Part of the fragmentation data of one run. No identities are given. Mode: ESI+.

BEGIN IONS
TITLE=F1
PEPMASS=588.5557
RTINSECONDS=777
133.0847 65
151.0701 76
151.1003 90
174.1106 73
184.1223 51
185.8919 68
219.0576 68
226.9561 94
229.0678 89
241.1983 54
246.1884 52
248.1668 79
252.2624 52
272.1317 61
281.2450 165
283.2601 999
284.2656 497
301.1759 78
337.1024 72
339.3098 72
585.3497 57
END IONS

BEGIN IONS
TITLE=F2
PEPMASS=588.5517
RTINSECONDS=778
107.0895 63
195.0909 59
195.9943 62
216.9263 58
255.2366 70
265.2539 54
275.1958 63
281.2501 117
283.2631 999
284.2636 109
284.3305 73
285.2686 66
301.1765 49
302.1997 65
309.2728 50
313.2690 58
335.3019 59
337.1114 58
365.1361 71
529.4567 54
585.9163 63
586.4570 71
586.5200 177
END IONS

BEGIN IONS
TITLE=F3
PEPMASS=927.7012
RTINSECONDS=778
87.0439 78
99.0462 96
134.0893 97
135.0799 100
135.1143 100
152.0784 88
158.9665 84
226.9500 90
283.2600 201
285.1716 77
309.2675 175
310.2748 123
337.1031 81
362.9208 86
451.3761 83
587.5770 88
589.4747 117
783.6378 88
794.6196 126
861.6550 97
923.6808 91
923.7546 159
924.0087 153
924.6845 87
924.7707 277
925.6252 113
925.6987 164
927.7004 999
END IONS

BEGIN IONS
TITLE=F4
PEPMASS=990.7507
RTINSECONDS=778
133.0856 191
164.9165 174
255.2282 172
277.2009 151
283.2693 228
283.3548 120
302.2094 139
311.2259 137
327.2329 141
349.2546 183
362.9243 151
365.9710 136
417.3045 197
427.2867 139
473.1842 183
554.4802 216
583.3725 132
615.4680 165
760.1361 158
859.5487 172
889.7017 164
944.6925 127
985.8582 124
986.7956 235
987.7944 191
988.7230 193
988.7745 158
990.7396 999
END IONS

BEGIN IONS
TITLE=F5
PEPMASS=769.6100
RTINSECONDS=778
121.0990 73
123.0784 67
123.1172 84
147.1208 104
175.1469 89
177.1133 101
191.0698 77
207.1351 71
226.9474 119
283.2636 142
284.1720 88
284.2504 81
285.1805 65
334.2586 65
341.1992 78
349.2592 73
451.3631 89
455.3076 135
593.3712 66
635.5363 73
642.4822 70
671.5011 66
765.6157 79
765.6600 67
766.5801 75
766.6274 76
767.5884 346
769.6090 999
END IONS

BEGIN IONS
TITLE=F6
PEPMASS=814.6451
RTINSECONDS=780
93.0686 110
117.0850 102
150.1363 96
175.1331 139
187.1479 164
226.9459 112
231.2084 94
241.1994 97
280.2679 125
283.2558 131
284.2704 159
285.2710 163
425.3713 90
474.8499 93
505.3213 146
505.3638 99
513.3228 96
514.3638 103
531.4207 220
533.4245 125
636.5983 402
637.6101 119
654.5915 183
778.5375 87
811.5877 192
811.6486 118
812.6210 144
814.6437 999
END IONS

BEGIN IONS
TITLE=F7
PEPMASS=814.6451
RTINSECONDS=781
99.0788 75
133.0915 80
175.1279 97
216.9242 80
226.9478 127
233.1716 173
283.2723 145
285.2657 102
349.2579 99
359.2565 85
462.8776 79
496.3251 101
529.3456 91
530.3514 79
531.4207 112
533.4241 116
533.4850 77
636.5892 171
637.5932 151
646.4729 77
654.5935 141
655.6024 93
748.6293 111
795.5483 113
811.6372 196
812.5778 90
812.6462 187
814.6437 999
END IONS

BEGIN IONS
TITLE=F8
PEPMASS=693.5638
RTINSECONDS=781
127.1125 95
137.0923 126
156.0888 88
175.1395 95
179.1106 80
213.1603 90
216.9232 76
226.9491 83
245.1859 83
267.1541 97
269.2416 127
297.2759 373
337.0936 77
343.2316 79
379.2676 108
380.2388 101
385.2344 100
409.2860 110
439.3488 90
505.3321 110
552.7412 118
554.3670 105
635.4953 85
680.4705 118
690.6260 105
691.4619 148
691.5464 264
693.5651 999
END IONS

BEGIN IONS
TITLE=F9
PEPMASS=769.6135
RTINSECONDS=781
175.1275 60
198.1378 69
202.1664 60
220.1179 74
226.9474 217
229.1986 55
283.2668 95
284.2551 60
293.2875 64
294.9464 57
299.2725 59
302.2065 67
377.2969 63
381.3472 65
446.3003 79
454.3076 53
455.1504 60
489.3575 67
515.4287 65
517.3312 60
524.3763 65
546.3613 54
688.1119 83
722.5930 71
765.4981 68
765.6509 137
767.6036 369
769.6179 999
END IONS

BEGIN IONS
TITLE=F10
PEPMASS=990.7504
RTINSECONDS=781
117.0869 282
127.0714 257
209.1528 350
227.1606 253
247.1666 268
283.2620 999
285.2361 271
311.2199 428
347.2104 271
363.2041 253
391.3474 285
402.3520 264
405.2181 271
449.8803 275
466.3081 310
486.3846 260
513.3840 310
656.5244 339
676.6003 396
707.6382 289
838.6933 271
926.6733 367
955.3956 250
958.6787 343
986.8005 424
987.7007 257
988.7117 489
988.7808 353
END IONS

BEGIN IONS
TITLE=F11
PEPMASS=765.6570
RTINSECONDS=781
105.0338 57
124.0807 52
172.1146 50
182.1112 66
185.1300 85
207.0969 69
263.1591 52
283.2613 999
283.3349 58
284.2654 134
285.2678 65
309.2877 53
314.2542 50
373.1812 50
389.2522 77
409.2741 57
438.2831 65
466.7816 52
467.8359 55
505.3318 62
525.3383 125
621.4157 62
695.6205 69
719.5161 54
745.8818 49
762.4992 55
763.5944 195
765.6489 183
END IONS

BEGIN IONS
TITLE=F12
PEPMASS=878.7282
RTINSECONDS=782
85.0654 32
95.0896 31
117.0952 31
133.0863 44
137.1067 38
139.1120 47
177.1137 45
219.1740 34
239.1566 47
283.2626 193
297.1951 42
309.2762 999
309.3728 33
310.2841 256
311.2892 68
335.2968 33
336.3080 36
337.1128 36
421.3137 35
451.3676 33
495.8209 34
539.4065 47
565.4163 35
875.5803 36
875.6412 38
875.7161 70
876.7089 43
878.7302 508
END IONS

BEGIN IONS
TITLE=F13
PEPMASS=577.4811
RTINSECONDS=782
112.0872 62
162.9984 54
191.0639 58
235.0027 73
255.2244 46
256.2379 80
261.1086 261
263.1219 60
285.2523 55
291.0743 64
305.9784 56
337.1064 229
338.1129 89
365.1357 265
366.1310 47
370.0867 58
450.2093 62
513.4234 74
574.5476 52
575.3575 54
575.4075 108
575.5029 568
577.4769 999
END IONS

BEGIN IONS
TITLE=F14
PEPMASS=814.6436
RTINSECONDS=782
95.0523 62
107.0882 55
117.0911 92
118.0949 51
157.1258 50
163.1143 46
175.1282 76
201.1589 45
280.2730 46
337.1116 120
361.3866 46
362.9162 48
407.2944 46
415.8260 49
423.3669 58
425.3103 61
636.5939 108
654.6009 310
655.6180 89
679.4583 48
734.5322 51
748.5319 48
795.5441 48
810.6851 152
811.6069 102
811.6754 140
812.6713 99
814.6481 999
END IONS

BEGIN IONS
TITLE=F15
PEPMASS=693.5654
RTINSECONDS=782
95.0856 95
99.1154 86
133.0847 87
136.1175 93
145.0968 87
215.1583 88
216.9214 106
219.1408 90
226.9565 205
226.9821 83
241.1856 79
243.1712 85
277.2125 140
283.2691 205
295.2311 88
298.2764 182
301.2897 78
311.2894 107
327.2312 169
337.1031 87
349.2496 92
385.2322 198
393.2859 87
413.3029 107
513.2192 82
671.4670 142
691.5530 130
693.5665 999
END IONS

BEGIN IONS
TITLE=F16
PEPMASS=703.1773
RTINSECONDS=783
99.0826 96
108.0847 57
133.0891 64
157.1298 56
163.0751 119
175.1320 211
215.1543 57
283.2629 328
284.2584 64
307.2740 51
308.2781 71
311.2933 124
327.2018 58
360.2462 78
362.9276 51
365.1325 999
366.1555 52
371.2466 55
389.2497 106
399.3271 74
411.3743 81
429.2852 55
503.3073 57
621.4239 91
677.4413 70
679.4612 66
701.5217 51
701.5783 72
END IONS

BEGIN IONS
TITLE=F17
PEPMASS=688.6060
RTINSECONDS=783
99.0820 114
115.0740 209
215.1458 125
283.2649 130
297.2768 111
309.2783 999
310.2828 403
311.2850 184
372.2414 118
389.2527 130
403.2457 408
404.2556 238
447.3009 103
458.8149 89
467.3078 285
487.8391 87
495.8165 91
505.3311 113
525.3436 117
525.8680 91
561.3604 100
564.3760 143
640.4489 80
685.4413 110
685.5590 125
686.5647 85
686.8000 534
687.0858 100
END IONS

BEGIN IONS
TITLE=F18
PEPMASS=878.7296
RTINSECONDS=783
95.0860 53
100.1166 24
125.1245 25
133.0836 35
137.1268 27
149.1310 27
159.1189 25
176.1109 31
177.1125 44
191.1331 31
226.9534 37
227.1811 27
233.1725 25
283.1694 30
283.2623 76
291.2726 34
309.2786 999
310.2806 184
311.2887 96
337.1019 98
353.3084 32
389.2592 31
415.3432 25
638.5096 29
875.6207 28
875.6671 47
876.6959 31
878.7256 446
END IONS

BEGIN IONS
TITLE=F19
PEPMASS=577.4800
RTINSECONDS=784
104.0069 37
133.0880 32
170.1561 39
218.2020 30
233.0340 27
255.2310 59
256.2343 37
261.1099 41
262.1133 34
266.1151 30
268.1303 28
271.2349 24
282.2546 32
283.2614 35
295.2665 25
297.2968 31
337.1050 152
338.1094 34
347.2887 32
365.1352 155
366.1098 25
366.1347 55
437.2427 35
511.4016 25
517.2806 26
575.4106 73
575.5001 376
577.4788 999
END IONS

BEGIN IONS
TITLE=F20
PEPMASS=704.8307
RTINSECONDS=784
117.0929 57
137.1014 26
175.1334 78
186.1209 44
226.9518 47
255.2302 40
261.1911 24
269.2431 65
283.2610 272
284.2686 45
291.2137 34
298.8759 21
337.1041 24
342.2239 25
362.9285 27
365.1352 999
366.1391 136
377.2378 22
389.2476 23
438.2907 23
438.7884 36
447.2930 29
505.3262 39
506.3363 30
563.3712 23
566.8790 22
679.4526 31
702.5374 31
END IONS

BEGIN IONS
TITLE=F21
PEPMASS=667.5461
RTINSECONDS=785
135.1143 27
158.9633 50
164.0927 21
177.1251 22
193.1573 30
195.1212 22
216.9188 38
226.9542 51
233.1656 23
264.9717 26
271.2522 22
282.2766 20
283.2601 122
284.2623 27
302.2034 22
310.2865 21
311.2744 25
325.1964 49
337.1032 36
365.1338 103
552.3796 24
555.3765 28
591.9630 21
664.5935 24
665.4697 25
665.5375 59
665.5747 90
667.5479 999
END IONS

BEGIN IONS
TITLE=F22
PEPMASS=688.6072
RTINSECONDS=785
109.1069 122
113.1341 77
117.0926 177
137.0922 75
175.1301 199
216.9210 120
283.2613 148
297.2745 75
308.3019 79
309.2780 999
310.2860 129
322.7140 95
345.2332 101
351.2187 102
403.2598 84
429.2994 79
431.3312 91
438.2841 80
467.8084 148
496.3274 127
526.3530 78
564.3862 104
583.4099 89
621.4120 125
680.4601 75
685.4464 80
686.5524 140
686.8044 704
END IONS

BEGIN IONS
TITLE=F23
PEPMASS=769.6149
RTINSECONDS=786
89.0605 67
121.0990 75
158.9631 101
191.0565 71
216.9184 70
226.9512 256
253.2729 59
264.2644 85
270.8492 59
279.1175 73
283.2602 136
284.2654 75
290.9377 59
294.9380 113
362.9316 166
365.2743 62
369.3010 63
417.2433 63
431.4123 66
496.9954 59
511.3092 61
513.3074 76
574.5592 84
765.6498 78
766.5966 113
766.6769 64
767.5947 230
769.6152 999
END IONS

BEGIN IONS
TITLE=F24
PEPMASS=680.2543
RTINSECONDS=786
337.1039 442
338.1054 76
365.1345 999
366.1376 211
367.1424 33
END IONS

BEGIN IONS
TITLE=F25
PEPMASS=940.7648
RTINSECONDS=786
141.1677 28
147.1158 24
158.9615 24
177.1144 43
184.2122 20
193.1567 25
201.1667 20
221.1604 22
265.1731 24
281.2438 26
283.2617 999
284.2658 281
291.2314 21
315.2883 23
316.3037 22
327.2878 28
328.2848 24
371.3172 35
415.3438 62
416.3397 36
507.4058 30
621.3906 21
938.7736 27
940.7631 574
END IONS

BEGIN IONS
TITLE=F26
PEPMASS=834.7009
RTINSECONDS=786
113.1318 44
117.0889 80
133.0843 55
135.1001 36
147.1033 37
149.0933 44
167.1034 52
227.2397 38
233.1718 40
273.1844 37
283.2657 71
293.2606 36
309.2775 999
310.2820 150
311.2885 115
312.2939 85
389.2502 36
521.3450 36
521.4550 48
522.4626 47
523.4264 44
547.4074 63
549.4307 79
550.4326 81
830.6258 46
831.6658 57
832.6751 47
834.7062 359
END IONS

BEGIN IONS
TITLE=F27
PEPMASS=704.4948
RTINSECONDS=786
163.0748 35
175.1308 129
215.1499 30
226.9501 96
233.1762 81
235.1579 30
269.2445 56
283.2624 171
284.2664 78
355.0670 32
362.9261 24
365.1355 999
366.1363 101
371.2385 30
389.2545 46
425.3136 23
430.9145 38
438.2863 42
447.2907 104
467.8087 24
505.3430 34
526.8503 24
554.3751 25
563.3781 30
621.4163 59
679.4639 37
680.4630 36
702.5159 26
END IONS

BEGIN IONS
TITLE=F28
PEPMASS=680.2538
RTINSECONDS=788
337.1037 427
338.1081 112
365.1340 999
366.1379 203
367.1387 31
END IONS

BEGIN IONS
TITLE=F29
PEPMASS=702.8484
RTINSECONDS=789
99.0811 90
108.0844 120
115.0728 81
117.0896 194
175.1316 114
186.1228 129
197.1161 92
214.1331 88
215.1463 124
226.9540 191
233.1712 327
244.1629 83
283.2631 222
291.2196 171
301.8936 88
331.2045 82
362.9353 144
365.1346 999
371.2346 92
389.2489 183
409.2625 98
430.9167 149
447.2897 155
466.3023 93
505.3380 177
566.9037 84
621.4254 148
679.4620 93
END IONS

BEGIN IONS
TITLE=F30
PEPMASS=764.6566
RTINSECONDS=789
131.0673 52
158.9650 60
175.1341 68
177.1008 55
218.9141 62
226.9480 148
233.1769 78
247.2463 67
283.2605 999
284.2807 80
327.2093 69
362.9275 54
406.9462 56
418.1946 54
423.2276 65
438.2751 89
439.7883 56
494.9265 53
525.3438 102
612.4127 54
650.6005 55
680.4650 69
719.5170 60
737.5004 62
761.5237 58
761.5699 113
761.6251 58
762.5875 75
END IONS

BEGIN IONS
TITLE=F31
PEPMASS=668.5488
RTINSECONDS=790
93.0689 112
133.0871 93
136.1197 99
145.0237 104
147.1191 96
148.1228 102
191.1450 149
213.0322 89
216.9386 100
226.9521 884
259.9179 118
311.2353 145
311.2968 145
325.1935 282
328.9080 90
337.1028 184
356.2872 97
359.2143 85
365.1265 114
366.1437 233
370.3859 114
420.8832 111
448.9537 120
550.5429 99
576.1389 98
665.6562 103
666.5707 90
668.5515 999
END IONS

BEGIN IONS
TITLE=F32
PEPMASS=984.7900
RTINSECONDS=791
96.9224 68
134.0873 71
177.1131 73
187.1254 90
207.1192 62
226.9143 64
226.9531 146
232.9020 88
235.1105 69
239.1525 74
283.2619 999
284.2652 239
296.9491 70
301.8941 67
366.1306 68
371.3079 66
384.1652 77
415.3455 75
430.8979 112
490.8959 77
505.8614 100
531.1100 62
538.6995 82
592.7405 63
668.5283 75
709.8246 111
715.8398 64
984.7874 241
END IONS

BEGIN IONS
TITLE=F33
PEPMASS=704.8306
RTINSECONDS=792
117.0923 68
157.1228 45
173.1102 52
175.1337 111
226.9532 45
228.8176 40
233.1732 113
283.2617 45
284.2665 35
331.2054 51
337.1003 34
349.2622 34
351.2229 36
352.9733 34
365.1361 999
365.1940 57
366.1388 192
380.7525 48
409.2543 35
430.9099 76
447.2929 133
467.8105 51
498.8337 38
505.3358 134
525.3743 40
564.3747 35
633.7997 36
679.4501 82
END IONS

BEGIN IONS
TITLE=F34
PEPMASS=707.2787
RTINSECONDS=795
96.9213 22
147.1135 23
158.9669 21
164.9943 22
226.9523 102
232.9011 28
280.2620 23
283.2726 20
284.2647 38
300.8949 31
321.2004 20
365.1348 999
366.1382 220
384.1485 24
436.8820 33
502.2548 26
506.3289 23
554.3697 25
558.5396 20
563.3550 24
580.7578 21
END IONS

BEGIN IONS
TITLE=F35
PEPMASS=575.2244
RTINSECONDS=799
150.1142 42
164.9064 51
175.1503 42
194.9774 37
220.9387 48
222.8793 47
229.8577 50
231.0668 44
259.0992 59
260.8838 34
261.1104 342
262.1230 83
263.1067 50
337.1028 999
338.1086 109
365.1324 725
366.1368 142
411.1206 34
414.8228 43
458.7700 35
557.2524 52
572.2570 47
END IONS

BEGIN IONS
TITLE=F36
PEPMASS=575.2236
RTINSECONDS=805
150.8647 47
162.1460 59
171.0286 54
198.9344 63
233.0530 46
233.0756 57
259.0911 72
261.1076 503
262.1131 83
308.9942 49
309.2673 49
310.8652 65
320.1977 46
327.9346 62
337.0643 54
337.1057 641
338.1111 204
365.1353 999
366.1454 106
443.1633 79
453.2791 91
463.3867 96
476.8202 58
478.7744 56
484.7911 53
504.9568 50
550.8401 73
553.1541 69
END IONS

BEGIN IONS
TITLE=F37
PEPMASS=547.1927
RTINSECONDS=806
129.9872 32
149.0587 112
170.9278 48
196.9335 26
233.0775 244
250.8877 36
250.9430 27
267.0462 30
269.0238 24
273.9491 27
299.0484 29
308.9466 30
311.0087 33
336.9129 25
337.1013 999
338.1025 157
348.7740 29
371.0785 39
399.0728 63
400.0760 25
417.0886 38
431.4953 42
448.7661 27
454.9222 26
469.9810 33
513.8615 31
530.1669 24
534.8295 41
END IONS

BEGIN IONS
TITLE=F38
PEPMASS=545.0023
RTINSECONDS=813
128.9869 63
149.0612 97
156.9703 54
160.9940 55
174.0001 77
174.8974 62
179.0021 59
198.9385 56
215.0179 129
216.9196 57
233.0739 91
248.9007 73
263.8863 60
264.1153 56
267.0585 72
274.8481 54
278.9075 57
285.8337 64
320.0764 72
337.1038 999
338.0962 90
353.0711 61
384.1020 60
389.0956 71
399.0724 347
417.0787 163
467.2914 56
537.7958 63
END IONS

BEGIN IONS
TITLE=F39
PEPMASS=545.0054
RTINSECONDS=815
215.0238 50
217.0016 48
225.0583 35
233.0750 91
249.0430 45
285.0661 44
292.8455 38
321.9731 59
324.2185 32
337.1041 999
338.1126 111
371.0799 117
381.2525 29
384.1002 39
386.7423 32
389.0844 60
399.0740 217
400.0790 39
417.0815 100
422.6924 35
424.4635 48
516.8029 37
530.7773 33
535.7363 47
542.2082 31
END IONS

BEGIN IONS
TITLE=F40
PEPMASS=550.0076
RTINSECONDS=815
115.9606 56
133.9679 115
149.0523 52
151.9798 53
233.0788 85
235.8234 53
337.1038 999
338.1049 429
353.8558 53
365.1399 56
383.0948 53
384.1074 58
399.2379 53
417.0878 70
425.0278 53
466.2842 53
470.9973 52
495.7721 57
501.6606 50
502.3940 55
517.9857 74
518.4896 59
519.2015 50
519.9835 52
526.9846 142
527.9913 125
529.2253 57
545.9696 83
END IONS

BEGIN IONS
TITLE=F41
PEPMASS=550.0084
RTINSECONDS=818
92.9431 48
133.9669 249
149.9956 48
180.9758 71
233.0778 101
261.9271 62
284.9279 47
285.0630 81
328.1499 55
330.8739 55
337.1046 999
338.1072 368
340.9327 55
352.3437 62
354.8133 72
355.1104 48
399.0759 48
411.9779 48
415.0484 53
417.0918 56
433.9283 60
441.9845 86
444.6907 51
478.7338 57
505.7486 55
514.7079 50
519.0056 61
535.9870 56
END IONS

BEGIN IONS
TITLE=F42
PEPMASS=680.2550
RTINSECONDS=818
337.1046 484
338.1058 145
365.1347 999
366.1381 180
367.1364 23
END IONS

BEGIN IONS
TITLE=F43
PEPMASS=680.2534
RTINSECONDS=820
337.1042 551
338.1086 121
339.1050 22
365.1357 999
366.1375 185
367.1370 25
END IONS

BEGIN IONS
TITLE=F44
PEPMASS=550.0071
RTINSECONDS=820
115.9587 30
116.9624 32
194.9480 32
202.9568 31
233.0780 95
233.1059 26
234.0830 35
235.0582 27
245.1155 31
287.9751 46
337.1034 999
338.1075 245
339.1131 39
356.2141 34
387.0435 30
401.8719 34
415.0343 29
432.2556 29
442.4667 32
461.9692 35
471.4864 33
480.9827 39
508.2141 30
508.9774 65
517.4934 37
517.6771 32
523.0365 37
526.9847 29
END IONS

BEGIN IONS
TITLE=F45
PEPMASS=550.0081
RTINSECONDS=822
105.0431 50
115.9593 81
133.9675 77
151.9877 69
165.9500 58
210.9765 47
233.0780 182
234.0816 63
235.0907 42
235.1356 42
283.0273 40
337.0629 69
337.1037 999
338.1070 340
339.1077 102
376.8392 48
391.2484 66
402.8074 41
431.8379 58
480.8209 44
484.0546 59
488.9971 40
504.7597 40
509.4724 49
512.9473 39
518.9842 40
526.9897 75
527.0143 73
END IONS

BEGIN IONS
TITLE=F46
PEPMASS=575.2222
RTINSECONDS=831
135.9667 46
225.0701 73
240.8986 51
261.1093 146
262.1087 43
294.0790 49
301.0538 44
335.2460 40
335.9275 48
337.1037 999
338.0978 60
338.9057 47
363.8730 49
365.1332 618
366.0763 46
366.1342 291
386.8244 60
386.9451 40
434.8155 77
450.9311 46
485.2365 67
487.7574 38
501.2064 79
517.7355 47
531.7900 38
549.7650 50
571.7530 44
END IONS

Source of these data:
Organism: Homo sapiens
MS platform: maXis
Study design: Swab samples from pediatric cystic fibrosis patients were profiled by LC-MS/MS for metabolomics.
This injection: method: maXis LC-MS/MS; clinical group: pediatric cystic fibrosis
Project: Pediatric CF samples
Accession: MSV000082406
